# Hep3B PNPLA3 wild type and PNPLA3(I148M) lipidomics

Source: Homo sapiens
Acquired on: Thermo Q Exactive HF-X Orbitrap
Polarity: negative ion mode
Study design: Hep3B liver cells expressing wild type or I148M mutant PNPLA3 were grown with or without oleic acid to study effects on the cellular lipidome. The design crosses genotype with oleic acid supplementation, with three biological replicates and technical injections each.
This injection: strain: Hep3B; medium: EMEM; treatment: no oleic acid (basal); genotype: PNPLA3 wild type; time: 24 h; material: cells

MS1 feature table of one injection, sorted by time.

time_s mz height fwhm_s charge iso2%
543 891.520 6.3e4 10 - -
543 265.148 3.7e4 18 - -
544 806.498 3.6e5 10 1 -
544 275.076 5.9e4 23 - -
544 446.906 4.8e4 24 - -
544 706.473 3.7e4 9 - -
545 761.494 1.9e5 7 - -
545 783.520 6.6e4 11 - -
545 763.508 4.7e4 8 - -
545 816.540 4.6e4 15 - -
546 701.584 2.9e5 54 - -
546 730.467 1.2e5 13 - -
546 212.965 3.9e4 14 - -
546 340.203 3.8e4 7 - -
546 823.487 3.7e4 6 - -
547 704.467 2.8e5 7 1 -
548 662.477 3.4e5 15 - -
548 790.485 3.4e5 15 1 12
548 749.598 2.1e5 32 1 -
548 988.430 5.4e4 13 - -
548 796.635 5.3e4 12 - -
548 1219.693 4.9e4 4 - -
548 719.572 4.2e4 14 - -
549 926.461 6.2e4 14 1 -
549 852.456 5.9e4 13 - -
550 858.473 1.5e5 14 1 -
550 1424.052 6.1e4 5 - -
550 703.591 5.1e4 16 - -
550 870.584 4.9e4 6 - -
550 920.444 4.9e4 8 - -
550 722.145 4.1e4 11 - -
551 663.480 1.4e5 13 1 -
551 718.468 9.5e4 12 - -
551 875.508 6.6e4 10 1 -
551 1423.048 4.2e4 6 - -
551 745.180 4.2e4 8 - -
551 304.914 4.0e4 21 - -
551 722.867 3.8e4 12 - -
551 802.465 1.8e5 6 1 -
551 716.532 1.4e5 9 1 -
551 844.569 6.1e4 23 - -
551 775.618 5.6e4 21 - -
553 792.540 9.0e4 26 - -
553 784.519 7.1e4 15 - -
553 870.452 5.2e4 6 - -
553 900.567 8.7e4 11 - -
553 868.570 6.1e4 22 - -
553 387.103 4.0e4 23 - -
554 794.556 1.2e5 13 - -
555 657.499 9.9e4 5 - -
555 804.576 4.7e4 22 - -
555 228.994 4.3e4 7 - -
556 634.445 1.8e5 10 1 -
556 731.487 7.5e4 6 - -
556 744.485 5.2e4 25 - -
556 629.442 4.7e4 7 - -
556 878.515 4.6e4 5 - -
556 590.420 3.8e4 4 - -
557 678.472 5.6e4 13 1 -
557 401.083 4.6e4 19 - -
558 1054.653 2.3e5 8 1 17
558 559.400 8.9e4 9 1 -
558 889.521 5.7e4 9 - -
558 329.233 5.4e4 30 - -
558 226.965 4.4e4 14 - -
558 239.129 4.3e4 16 - -
559 756.482 1.6e5 9 1 -
559 952.476 9.4e4 22 - -
559 732.488 5.3e4 10 - -
560 831.503 1.3e5 5 1 -
561 751.523 3.3e5 18 1 -
561 851.553 1.0e5 17 - -
561 916.532 6.8e4 17 1 -
561 682.619 4.8e4 21 - -
561 215.092 4.7e4 20 - -
561 813.544 8.1e4 16 - -
561 1585.032 6.5e4 6 1 -
561 1287.743 6.4e4 8 - -
561 210.969 4.8e4 9 - -
562 940.567 2.7e5 7 1 24
562 730.467 1.4e5 7 - -
562 1017.493 1.3e5 7 1 -
562 1464.009 5.1e4 5 - -
562 1085.480 4.6e4 5 - -
562 1011.479 4.5e4 6 - -
562 1020.464 4.2e4 14 - -
562 645.151 3.8e4 7 - -
563 896.466 8.4e4 7 1 -
563 839.506 5.4e4 14 - -
563 782.533 5.3e4 15 - -
563 742.582 4.2e4 11 - -
563 747.515 3.7e4 13 - -
564 742.549 3.2e5 9 1 -
564 933.535 9.1e4 4 - -
564 203.060 5.9e4 56 - -
564 430.069 5.0e4 9 - -
564 787.533 4.7e4 5 - -
564 299.259 3.9e4 9 - -
565 871.550 9.7e4 9 1 -
565 878.471 8.8e4 13 - -
565 214.424 8.5e4 12 - -
565 925.580 6.7e4 8 - -
565 918.546 4.7e4 6 - -
565 946.458 4.4e4 15 - -
565 696.543 4.4e4 5 - -
565 229.144 4.3e4 33 - -
566 754.503 1.5e5 7 - -
566 884.488 1.2e5 16 1 -
566 975.522 8.0e4 7 1 -
566 798.484 5.4e4 5 - -
566 1503.047 5.3e4 5 - -
566 378.918 4.2e4 7 - -
566 953.481 3.9e4 11 - -
567 866.516 2.3e5 12 1 -
567 689.495 1.7e5 19 1 -
567 934.504 7.9e4 9 - -
568 924.576 9.3e4 14 - -
568 928.489 4.8e4 5 - -
568 356.144 4.3e4 38 - -
568 748.887 3.9e4 6 - -
568 765.504 3.9e4 13 - -
569 369.337 4.8e4 12 - -
569 947.465 3.8e4 8 - -
570 581.138 4.2e4 19 - -
570 608.451 7.2e4 7 - -
570 311.223 5.0e4 16 - -
571 680.466 2.5e5 8 1 -
572 896.467 1.5e5 7 1 -
572 652.456 1.3e5 12 1 -
572 706.467 1.1e5 8 1 -
572 874.485 1.0e5 7 - -
572 875.490 9.9e4 6 - -
572 780.519 8.6e4 8 - -
572 744.519 7.1e4 13 - -
572 1510.008 6.6e4 5 - -
572 844.523 6.3e4 10 - -
572 486.997 3.9e4 14 - -
573 804.531 2.9e5 6 1 -
573 721.551 2.1e5 13 1 -
573 869.519 2.0e5 6 1 -
573 778.465 1.2e5 7 - -
573 846.453 6.6e4 6 - -
573 1363.035 4.7e4 7 - -
574 890.450 1.0e5 6 1 -
574 958.438 7.6e4 6 - -
574 964.454 6.9e4 5 1 -
574 895.535 6.9e4 9 - -
574 783.587 5.5e4 14 - -
574 1537.028 4.5e4 5 - -
574 804.574 4.2e4 5 - -
575 786.530 9.4e4 17 - -
575 911.507 5.6e4 11 - -
575 711.517 4.9e4 5 - -
575 791.613 4.8e4 9 - -
575 782.534 4.4e4 5 - -
576 730.503 5.3e4 7 - -
577 972.475 4.5e4 8 - -
577 796.634 4.3e4 17 - -
577 877.568 4.2e4 6 - -
578 842.516 2.9e5 22 1 -
578 892.532 2.0e5 11 - -
578 910.504 8.5e4 14 - -
578 960.518 8.1e4 7 - -
578 223.028 4.7e4 14 - -
579 951.235 1.7e5 4 1 71
579 854.495 1.3e5 6 - -
579 715.512 1.2e5 22 - -
579 770.537 7.2e4 13 - -
580 1339.733 8.1e4 7 - -
581 302.829 6.6e4 38 - -
581 1055.464 6.2e4 7 - -
582 993.494 2.3e5 6 1 -
582 1061.481 1.0e5 7 - -
582 783.502 9.3e4 14 - -
582 467.447 8.9e4 33 - -
582 831.647 6.3e4 32 - -
583 1716.044 2.8e5 4 1 64
583 987.475 2.6e5 4 1 -
583 1084.664 2.4e5 8 1 -
583 681.615 1.5e5 8 - -
583 1595.015 1.5e5 6 1 -
583 1225.743 1.3e5 8 1 -
583 876.566 1.3e5 18 - -
583 236.105 1.1e5 12 - -
583 214.380 9.4e4 5 - -
583 839.619 9.1e4 19 - -
583 860.587 9.1e4 6 - -
583 871.540 8.0e4 12 - -
583 214.385 7.5e4 5 - -
584 299.919 2.3e5 39 - -
584 743.595 1.4e5 12 1 -
584 573.416 1.2e5 9 - -
584 864.887 1.2e5 5 - -
584 1587.047 1.1e5 7 1 -
584 850.243 1.0e5 5 - -
585 1742.058 1.4e5 4 1 -
585 302.831 6.9e4 21 - -
585 474.286 5.4e4 18 - -
586 742.632 1.6e5 19 1 -
586 1621.030 1.6e5 7 1 -
